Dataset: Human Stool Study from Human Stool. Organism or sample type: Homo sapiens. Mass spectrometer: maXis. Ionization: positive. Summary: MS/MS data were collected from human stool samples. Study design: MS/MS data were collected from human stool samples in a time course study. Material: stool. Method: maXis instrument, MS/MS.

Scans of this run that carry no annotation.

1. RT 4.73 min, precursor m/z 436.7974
strong (>30%): 133.0922 144.0850 177.1210
medium (5-30%): 102.0738 111.0777 124.0875 134.0958 146.1010 155.1048 166.0969 175.1017 178.1245 180.1115 199.1046 204.1105 221.1505 287.1610 331.1857 347.1885 375.2107 391.2110 435.2457
weak (<5%): 131.0757 164.1137 188.1094 216.1046

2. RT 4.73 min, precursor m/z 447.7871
strong (>30%): 133.0925 144.0832 177.1205 196.0936 218.1096 221.1484 233.0802 240.1240 277.1091 425.2407
medium (5-30%): 102.0735 120.0864 152.0646 166.0988 174.0794 180.1105 188.1044 189.0532 207.0628 251.0895 262.1389 284.1564 293.1596 321.1374 331.1926 365.1627 425.7476 435.2385

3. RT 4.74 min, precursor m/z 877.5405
strong (>30%): 877.5417
weak (<5%): 131.0767 133.0888 134.0968 146.1697 166.0940 177.1196 182.0870 221.1433 305.2052 321.7008 353.2540 355.1862 457.3126 491.2072 502.2607 605.8785 613.8704 660.9131 709.9440 716.4583 749.4156 856.5581 873.6141 874.3806 874.5773 875.3642 875.5903

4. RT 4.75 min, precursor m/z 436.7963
strong (>30%): 133.0924 177.1193
medium (5-30%): 102.0707 124.0842 131.0733 144.0823 146.1031 159.1010 165.0886 166.0922 168.1135 174.0947 175.1033 178.1253 180.1100 182.1281 195.1279 221.1501 225.1648 280.1224 287.1664 294.1260 305.1706 392.2145 393.1266 419.2473 420.1337 435.2409

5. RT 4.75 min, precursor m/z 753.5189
strong (>30%): 150.0974 242.1633 255.1725 297.7000 310.7093 323.7173 353.2367 353.7402 366.2459 366.7468 379.2526 379.7581 392.2609 419.2807 421.7818 434.7914 435.2944 446.3116 446.8138 447.8011 448.3012 488.8402 489.3412 490.3305 503.3368 744.0134 744.5129 745.0107

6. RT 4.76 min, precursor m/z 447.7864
strong (>30%): 133.0931 144.0837 177.1202 251.0883 425.2470
medium (5-30%): 102.0745 120.0860 121.0719 124.0848 130.0737 142.0978 163.0387 174.0788 178.0965 180.1106 189.0518 189.1224 196.0970 205.0984 227.1142 229.1464 233.0814 262.1412 271.1490 277.1087 315.1703 330.1953 350.2051

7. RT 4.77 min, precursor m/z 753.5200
strong (>30%): 242.1634 255.1722 297.7013 310.7100 311.2097 323.7181 353.2366 366.2473 366.7480 379.2548 392.2618 421.7810 434.7911 446.3123 446.8133 447.8003 488.8413 489.3417 490.3323 744.0066 744.5137 745.0259
medium (5-30%): 176.1146 268.1819 298.2026 324.2189 379.7541 392.7628

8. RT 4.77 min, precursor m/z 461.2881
strong (>30%): 133.0923 144.0847 177.1211
medium (5-30%): 102.0733 124.0860 134.0954 146.0985 166.0978 178.1246 180.1118 188.1165 199.1008 221.1477 243.1317 261.1450 268.1823 287.1607 331.1880 375.2158 391.2106 419.2462 435.2344
weak (<5%): 120.0860 155.1059 222.1492 265.1820 305.1674 347.1851

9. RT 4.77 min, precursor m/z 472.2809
strong (>30%): 472.2811
medium (5-30%): 133.0918 177.1189 469.2715 469.7713
weak (<5%): 144.0834 166.0984 189.0547 196.0919 210.1485 211.1579 221.1480 233.0801 251.0941 262.1371 268.1802 271.1611 277.1106 287.1627 321.1358 331.1870 346.1952 347.1821 391.2092 447.2591 453.2171 470.2777 470.7723

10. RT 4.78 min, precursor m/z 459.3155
strong (>30%): 133.0926 144.0841 177.1204
medium (5-30%): 102.0724 111.0787 117.0975 124.0859 131.0765 134.0952 146.0992 155.1056 166.0981 178.1234 180.1114 199.1032 221.1500 287.1602 331.1886 375.2213 435.2404 457.2526 457.7593
weak (<5%): 188.1138 265.1810 349.1985 391.2123 393.2314 419.2516

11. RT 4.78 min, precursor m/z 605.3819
strong (>30%): 605.3826
medium (5-30%): 130.0938 180.1097 242.1289 344.1927
weak (<5%): 124.0774 130.0689 133.0921 156.0851 177.1200 182.0898 183.0944 215.1497 218.1453 226.1414 227.1128 229.1685 305.2031 308.6937 343.1829 348.2153 386.1949 393.2334 395.2384 398.2118 552.2690 563.3550 598.3768

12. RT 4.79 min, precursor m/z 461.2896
strong (>30%): 133.0926 144.0837 177.1210
medium (5-30%): 102.0732 124.0869 131.0764 134.0969 166.0963 175.1039 180.1100 199.1026 221.1488 287.1624 303.1559 305.1740 331.1900 347.1786 391.2129 419.2403
weak (<5%): 117.0963 155.1048 178.1245 188.1116 207.1222 222.1518 259.1254 375.2195 435.2397

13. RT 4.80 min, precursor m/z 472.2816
strong (>30%): 472.2815
medium (5-30%): 133.0919 177.1205 469.2710 469.7754
weak (<5%): 129.0334 135.1124 144.0833 166.0983 174.0805 180.1071 196.0935 207.0654 218.1090 221.1502 233.0807 240.1210 251.0922 262.1388 277.1076 278.1139 345.1984 346.1948 347.1901 447.2589 447.7637 470.2746 470.7750

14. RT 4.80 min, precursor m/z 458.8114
strong (>30%): 133.0917 177.1211
medium (5-30%): 102.0732 111.0777 124.0873 131.0777 144.0835 146.1017 155.1056 166.0977 178.1235 180.1101 199.1043 221.1483 265.1766 303.1567 305.1714 331.1914 349.1992 375.2167 391.2168 457.2562
weak (<5%): 175.1062 195.1266 261.1415 287.1637 347.1811 437.2575

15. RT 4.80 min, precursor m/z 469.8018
strong (>30%): 133.0919 144.0838 177.1203 233.0805
medium (5-30%): 102.0716 161.0736 166.0964 178.1218 180.1095 188.1143 189.0533 207.0651 218.1123 221.1498 240.1230 251.0889 262.1350 277.1088 284.1545 287.1585 303.1267 306.1690 321.1368 345.1974 347.1864 391.2138 409.2016 447.2559

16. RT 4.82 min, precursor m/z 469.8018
strong (>30%): 133.0925 144.0853 166.0979 177.1212 347.1873 447.2588
medium (5-30%): 102.0721 136.0854 156.0856 168.1139 178.0934 180.1093 189.0526 196.0934 207.0685 218.1095 221.1490 233.0833 240.1234 243.1298 251.0950 262.1422 277.1127 284.1554 301.1833 345.1989 348.1917

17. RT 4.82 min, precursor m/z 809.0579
strong (>30%): 297.7018 310.7102 323.7157 353.2393 366.2459 366.7494 379.2575 379.7553 392.2637 408.7747 421.7822 422.2867 434.7926 435.2925 447.7988 459.8260 477.3235 490.3285 501.8520 502.3546 502.8533 503.3422 503.8413 544.3794 544.8793 799.5487 800.0586 800.5574

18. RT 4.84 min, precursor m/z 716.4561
strong (>30%): 716.4572
medium (5-30%): 321.7033 366.2446
weak (<5%): 162.0999 169.0620 180.1126 182.0953 215.1109 227.1239 240.1428 261.1671 263.1523 266.1646 308.6992 324.2199 341.1212 354.2342 376.7596 377.2403 377.7373 392.2607 401.2072 432.7713 444.3073 465.1885 471.2625 613.3043 699.4849

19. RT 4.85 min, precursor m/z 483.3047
strong (>30%): 133.0926 144.0841 177.1212
medium (5-30%): 102.0719 124.0882 146.1020 155.1058 166.0978 175.1044 178.1235 199.1057 221.1505 261.1442 287.1625 331.1862 419.2462 435.2394 463.2711 481.2893
weak (<5%): 131.0770 134.0972 210.1249 243.1337 265.1772 375.2219 391.2166

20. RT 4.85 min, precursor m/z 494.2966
strong (>30%): 494.2973
medium (5-30%): 133.0926 491.2890 491.7898
weak (<5%): 111.0485 144.0838 166.0984 174.0814 177.1213 188.1107 196.0944 199.1036 218.1075 221.1504 233.0809 240.1223 251.0927 265.1771 277.1093 331.1898 347.1860 349.1960 365.1695 453.2257 481.2881 492.2910 492.7902

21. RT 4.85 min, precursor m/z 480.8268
strong (>30%): 133.0929 144.0840 177.1216
medium (5-30%): 89.0640 102.0724 111.0757 124.0864 131.0768 134.0956 155.1073 166.0981 180.1116 221.1493 375.2171 391.2118 435.2437 479.2702
weak (<5%): 146.1028 175.1074 178.1260 188.1109 199.1043 219.1307 261.1414 265.1803 287.1600 305.1724 331.1914

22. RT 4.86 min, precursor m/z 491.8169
strong (>30%): 133.0932 144.0836 166.0988 177.1212 221.1499
medium (5-30%): 124.0885 131.0762 134.0970 155.1103 188.1129 196.0945 207.0661 210.1249 218.1088 233.0800 240.1237 262.1386 265.1782 277.1097 278.1133 321.1395 365.1672 435.2439 469.2724 481.2856

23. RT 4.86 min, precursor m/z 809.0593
strong (>30%): 242.1635 255.1706 297.7015 298.2015 310.7110 311.2137 323.7209 353.2372 366.2473 366.7484 379.2569 379.7585 392.2660 408.7763 421.7813 434.7937 435.2929 447.8015 459.3228 459.8215 490.8332 501.8531 502.3542 503.3430 544.3812 799.5486 800.0535 800.5567

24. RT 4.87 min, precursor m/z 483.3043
strong (>30%): 133.0923 144.0839 177.1212
medium (5-30%): 102.0722 124.0865 131.0761 134.0959 155.1061 166.0985 175.1050 221.1483 243.1316 287.1612 305.1690 375.2169 479.2741 481.2829
weak (<5%): 122.0688 146.1007 178.1239 199.1039 222.1533 261.1411 265.1770 331.1913 391.2155 435.2400 437.2600

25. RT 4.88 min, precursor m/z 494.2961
strong (>30%): 494.2953
medium (5-30%): 133.0931 491.2847 491.7885
weak (<5%): 102.0738 142.0426 144.0839 166.0978 174.0808 177.1208 178.1243 180.1108 188.1091 189.0502 196.0925 207.0638 218.1160 221.1503 233.0800 277.1089 321.1369 349.1979 375.2143 435.2341 469.2694 469.7773 492.2885 492.7896

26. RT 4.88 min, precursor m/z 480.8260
strong (>30%): 133.0920 144.0828 177.1207
medium (5-30%): 102.0727 111.0795 124.0864 131.0751 134.0938 146.0998 155.1048 166.0974 178.1239 221.1516 261.1390 305.1712 349.1960 375.2170 419.2418 435.2442 479.2688
weak (<5%): 122.0697 175.1064 180.1092 199.1041 265.1774 287.1596 331.1927 391.2131

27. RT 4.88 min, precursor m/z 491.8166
strong (>30%): 133.0919 144.0836 166.0987 177.1202
medium (5-30%): 102.0719 124.0878 134.0960 155.1027 163.0359 174.0809 188.1130 196.0946 207.0591 218.1130 221.1476 233.0821 240.1221 251.0925 259.0997 262.1393 265.1740 277.1082 284.1553 303.1264 321.1372 331.1862 469.2709 469.7754

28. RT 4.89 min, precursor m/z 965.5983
strong (>30%): 965.5989
weak (<5%): 131.0773 133.0929 134.0979 141.0626 177.1196 178.1234 181.0613 205.1072 221.1469 229.1644 310.7117 311.7065 368.0668 433.2921 436.1808 490.3181 517.3005 544.3885 688.4072 744.0279 797.4208 800.3593 827.5390 855.7391 945.6249 962.6581 963.4406

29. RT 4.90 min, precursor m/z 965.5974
strong (>30%): 965.6006
weak (<5%): 116.0735 133.0911 141.0593 155.0772 177.1219 178.1254 180.1084 181.0574 191.0949 284.6962 311.2130 343.0987 353.2358 414.1752 435.2844 447.8005 585.7798 613.3762 688.4991 716.4365 745.0291 842.3993 945.6284 955.3082 961.6270 962.5916 962.6582

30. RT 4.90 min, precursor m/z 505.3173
strong (>30%): 124.0856 133.0927 144.0839 177.1205 242.1643 255.1722 268.1802 323.7188
medium (5-30%): 102.0710 150.0978 166.0976 176.1159 178.1243 221.1492 235.1592 261.1718 281.1884 281.8591 287.1907 290.2000 299.2043 324.2186 327.2233 336.2283 354.9157 355.9076 364.2464 379.2562
